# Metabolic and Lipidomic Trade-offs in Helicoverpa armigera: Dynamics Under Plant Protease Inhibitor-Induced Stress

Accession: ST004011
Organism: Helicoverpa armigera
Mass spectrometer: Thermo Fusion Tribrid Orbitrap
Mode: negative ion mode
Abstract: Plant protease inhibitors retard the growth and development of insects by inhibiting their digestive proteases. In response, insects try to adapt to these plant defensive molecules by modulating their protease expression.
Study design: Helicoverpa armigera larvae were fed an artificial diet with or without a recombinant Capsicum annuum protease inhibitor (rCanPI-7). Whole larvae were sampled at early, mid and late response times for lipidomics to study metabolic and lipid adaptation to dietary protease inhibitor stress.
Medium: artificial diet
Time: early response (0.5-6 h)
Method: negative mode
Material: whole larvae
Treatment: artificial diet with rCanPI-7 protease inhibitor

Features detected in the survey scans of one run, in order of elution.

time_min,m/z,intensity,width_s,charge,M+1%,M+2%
7.93,1059.5064,1.3e4,12,1,53,-
7.93,981.1293,1.2e4,7,1,49,-
7.96,703.3665,8.3e4,14,1,44,11
7.96,826.4665,5.6e4,23,1,44,19
7.96,752.4870,3.9e4,27,1,51,-
7.96,891.2311,2.7e4,37,-,-,-
7.96,1034.6753,2.6e4,14,1,60,-
7.96,543.3830,2.0e4,14,1,38,-
7.96,579.3168,1.6e4,37,-,-,-
7.96,976.5141,9.6e3,20,-,-,-
7.99,606.3791,3.8e4,16,1,33,-
7.99,1105.2215,1.9e4,34,1,47,-
7.99,509.3390,1.5e4,16,-,-,-
7.99,915.5625,1.2e4,11,1,61,-
7.99,1173.2091,1.0e4,37,-,-,-
7.99,579.3360,9.8e3,16,-,-,-
7.99,1071.4326,9.7e3,57,-,-,-
8.02,1037.2344,3.2e4,39,1,46,-
8.02,711.5052,2.3e4,27,-,-,-
8.02,978.5304,1.6e4,23,1,50,-
8.02,603.4625,1.2e4,53,-,-,-
8.02,720.5140,1.2e4,11,-,-,-
8.02,607.3724,9.2e3,16,-,-,-
8.05,578.3128,5.4e4,36,-,-,-
8.05,969.2470,4.6e4,37,-,-,-
8.05,615.4046,4.1e4,14,1,33,-
8.05,605.3760,2.4e4,14,-,-,-
8.05,539.4314,2.2e4,36,1,37,-
8.05,853.4868,1.9e4,20,1,46,-
8.05,587.4316,1.8e4,43,1,45,-
8.05,631.4690,1.6e4,18,-,-,-
8.05,729.3822,1.5e4,14,1,66,-
8.05,585.4741,1.2e4,14,-,-,-
8.08,771.5152,3.9e4,32,-,-,-
8.08,595.4951,3.7e4,16,1,50,-
8.08,705.5315,3.0e4,28,-,-,-
8.08,1027.2058,1.5e4,37,-,-,-
8.08,728.4868,1.3e4,18,-,-,-
8.08,631.3270,9.4e3,14,-,-,-
8.11,563.3395,2.1e4,18,-,-,-
8.11,651.4950,1.5e4,12,1,44,-
8.11,396.3478,1.1e4,12,-,-,-
8.11,1095.1929,1.1e4,37,-,-,-
8.14,437.3058,4.1e4,12,1,30,-
8.14,542.2343,9.8e3,11,-,-,-
8.17,657.4846,1.8e4,27,1,48,-
8.17,784.8273,9.2e3,18,-,-,-
8.23,561.2654,8.9e4,14,1,30,32
8.23,760.5187,3.4e4,16,1,59,-
8.23,795.4249,2.3e4,29,1,41,-
8.23,568.8398,2.1e4,100,-,-,-
8.23,611.4895,1.6e4,18,1,42,-
8.23,716.8401,1.4e4,95,-,-,-
8.23,355.2850,1.3e4,14,-,-,-
8.23,638.8239,1.3e4,34,-,-,-
8.23,931.3991,1.3e4,21,1,51,-
8.23,594.8421,1.2e4,104,-,-,-
8.23,985.6034,1.2e4,11,1,51,-
8.26,659.4502,7.5e4,29,1,37,-
8.26,582.8804,4.7e4,93,-,-,-
8.26,727.4375,3.6e4,30,1,44,-
8.26,604.8712,2.8e4,97,-,-,-
8.26,683.4999,2.8e4,12,1,38,-
8.26,863.4120,2.1e4,21,1,46,-
8.26,537.9000,1.9e4,102,-,-,-
8.26,672.8587,1.9e4,37,-,-,-
8.26,736.4916,1.5e4,20,-,-,-
8.26,593.4052,1.4e4,11,-,-,-
8.26,704.8144,1.3e4,30,-,-,-
8.26,566.9023,9.9e3,98,-,-,-
8.26,249.9636,9.9e3,80,-,-,-
8.26,649.4211,9.5e3,27,-,-,-
8.26,673.8750,9.4e3,18,-,-,-
8.29,362.9409,1.6e4,102,-,-,-
8.29,1033.6250,1.6e4,11,-,-,-
8.29,605.8875,1.5e4,29,-,-,-
8.29,813.4850,1.3e4,18,-,-,-
8.29,881.4722,1.1e4,11,-,-,-
8.29,598.8536,1.0e4,37,-,-,-
8.32,745.4985,2.2e4,16,1,61,-
8.32,718.8554,1.9e4,32,-,-,-
8.32,860.8466,1.8e4,23,-,-,-
8.32,395.2773,1.3e4,20,-,-,-
8.32,498.9145,1.0e4,93,-,-,-
8.32,609.3917,1.0e4,7,-,-,-
8.32,772.8020,9.6e3,25,-,-,-
8.32,1139.4197,9.1e3,59,-,-,-
8.35,713.5205,5.4e4,18,1,40,-
8.35,619.4210,2.0e4,14,1,42,-
8.35,572.8517,1.6e4,34,-,-,-
8.35,595.4340,1.5e4,34,1,42,-
8.35,850.8178,1.4e4,21,-,-,-
8.35,434.8619,1.1e4,104,-,-,-
8.38,650.8679,3.1e4,41,-,-,-
8.38,839.5011,2.7e4,18,1,46,-
8.38,782.8308,2.6e4,27,-,-,-
8.38,907.4884,2.0e4,18,1,50,-
8.38,636.8273,1.8e4,98,-,-,-
8.38,975.4753,1.5e4,11,1,49,-
8.38,603.4046,1.5e4,27,-,-,-
8.38,502.8490,1.5e4,104,-,-,-
8.38,575.4573,1.3e4,34,-,-,-
8.38,526.8555,1.2e4,100,-,-,-
8.38,708.8262,1.0e4,27,-,-,-
8.38,928.8339,9.9e3,14,-,-,-
8.38,662.8293,9.8e3,88,-,-,-
8.38,527.8710,9.5e3,25,-,-,-
8.41,376.9032,2.8e4,104,-,-,-
8.41,469.9124,2.1e4,102,-,-,-
8.41,740.8460,1.5e4,27,-,-,-
8.41,640.8391,1.1e4,36,-,-,-
8.41,265.9504,9.8e3,75,-,-,-
8.44,374.9061,8.5e4,100,-,-,-
8.44,240.9284,1.5e4,100,-,-,-
8.44,377.3058,9.9e3,9,-,-,-
8.44,781.5079,9.6e3,11,-,-,-
8.47,306.9188,7.5e4,108,-,-,-
8.47,238.9314,4.1e4,102,-,-,-
8.47,458.8882,1.2e4,48,-,-,-
8.47,751.4457,1.1e4,30,-,-,-
8.47,328.1681,9.5e3,43,-,-,-
8.50,721.5257,9.3e4,21,1,44,-
8.50,627.4393,7.0e4,11,1,53,31
8.50,666.4530,6.3e4,9,1,49,-
8.50,683.4654,3.3e4,14,1,64,36
8.50,428.1867,3.3e4,20,1,24,-
8.50,629.4558,3.2e4,9,1,53,-
8.50,473.2822,3.0e4,20,1,35,-
8.50,654.4582,2.9e4,9,-,-,-
8.50,361.1629,2.8e4,21,-,-,-
8.50,1149.4487,2.7e4,62,-,-,-
8.50,341.1085,2.7e4,23,-,-,-
8.50,710.4844,2.7e4,11,1,41,-
8.50,458.1445,2.6e4,7,-,-,-
8.50,381.1948,2.5e4,11,-,-,-
8.50,603.4394,2.3e4,14,-,-,-
8.50,470.1972,2.0e4,11,-,-,-
8.50,459.1426,1.9e4,7,-,-,-
8.50,583.4578,1.9e4,18,-,-,-
8.50,650.4579,1.9e4,7,-,-,-
8.50,455.1452,1.9e4,7,-,-,-
8.50,409.1924,1.8e4,13,-,-,-
8.50,377.0853,1.8e4,21,-,-,-
8.50,333.9377,1.6e4,95,-,-,-
8.50,553.4471,1.5e4,20,-,-,-
8.50,1015.4824,1.5e4,71,1,42,-
8.50,599.3616,1.4e4,14,-,-,-
8.50,402.1630,1.3e4,7,-,-,-
8.50,659.5253,1.3e4,50,1,56,-
8.50,351.2512,1.2e4,13,-,-,-
8.50,457.1435,1.1e4,7,-,-,-
8.50,322.9134,1.1e4,55,-,-,-
8.50,659.4660,1.1e4,11,-,-,-
8.50,257.0516,1.1e4,95,-,-,-
8.50,299.9187,1.0e4,68,-,-,-
8.50,670.4980,9.5e3,14,-,-,-
8.53,399.1840,6.8e4,11,1,17,-
8.53,609.4734,4.0e4,37,1,49,-
8.53,468.8962,4.0e4,88,-,-,-
8.53,926.5233,3.5e4,57,-,-,-
8.53,747.5146,3.2e4,30,1,51,-
8.53,645.4847,3.1e4,18,1,45,-
8.53,807.5238,2.7e4,13,1,51,-
8.53,400.9088,2.7e4,77,-,-,-
8.53,461.1439,2.5e4,11,-,-,-
8.53,329.2695,2.4e4,16,-,-,-
8.53,789.5168,2.4e4,7,1,45,-
8.53,947.4948,2.0e4,86,1,47,-
8.53,815.5017,1.9e4,29,-,-,-
8.53,708.4691,1.6e4,9,-,-,-
8.53,486.8176,1.6e4,41,-,-,-
8.53,883.4893,1.5e4,9,-,-,-
8.53,681.4499,1.3e4,14,-,-,-
8.53,691.4787,1.2e4,21,-,-,-
8.53,329.1522,1.2e4,11,-,-,-
8.53,253.1443,1.2e4,218,-,-,-
8.53,723.5530,9.3e3,27,-,-,-
8.56,536.8838,3.6e4,98,-,-,-
8.56,1082.4646,2.5e4,64,-,-,-
8.56,564.4034,2.2e4,9,-,-,-
8.56,311.1684,1.7e4,21,-,-,-
8.56,332.9215,1.4e4,106,-,-,-
8.56,593.3757,9.9e3,18,-,-,-
8.56,536.3718,9.8e3,13,-,-,-
8.59,309.2797,2.0e4,16,-,-,-
8.59,409.2047,1.7e4,13,-,-,-
8.59,829.4875,1.6e4,23,-,-,-
8.59,834.5501,1.5e4,13,-,-,-
8.59,447.3477,1.4e4,9,-,-,-
8.59,443.2642,1.1e4,11,-,-,-
8.59,622.7923,9.8e3,79,-,-,-
8.62,773.5302,6.7e4,29,1,55,-
8.62,841.5172,4.9e4,27,1,44,-
8.62,1000.6148,4.7e4,11,1,67,29
8.62,879.5030,4.4e4,16,1,55,-
8.62,1097.5789,3.8e4,11,1,68,24
8.62,1055.6131,3.2e4,9,-,-,-
8.62,860.5657,2.8e4,20,1,72,-
8.62,909.5047,2.8e4,27,1,50,-
8.62,1039.6277,2.3e4,9,-,-,-
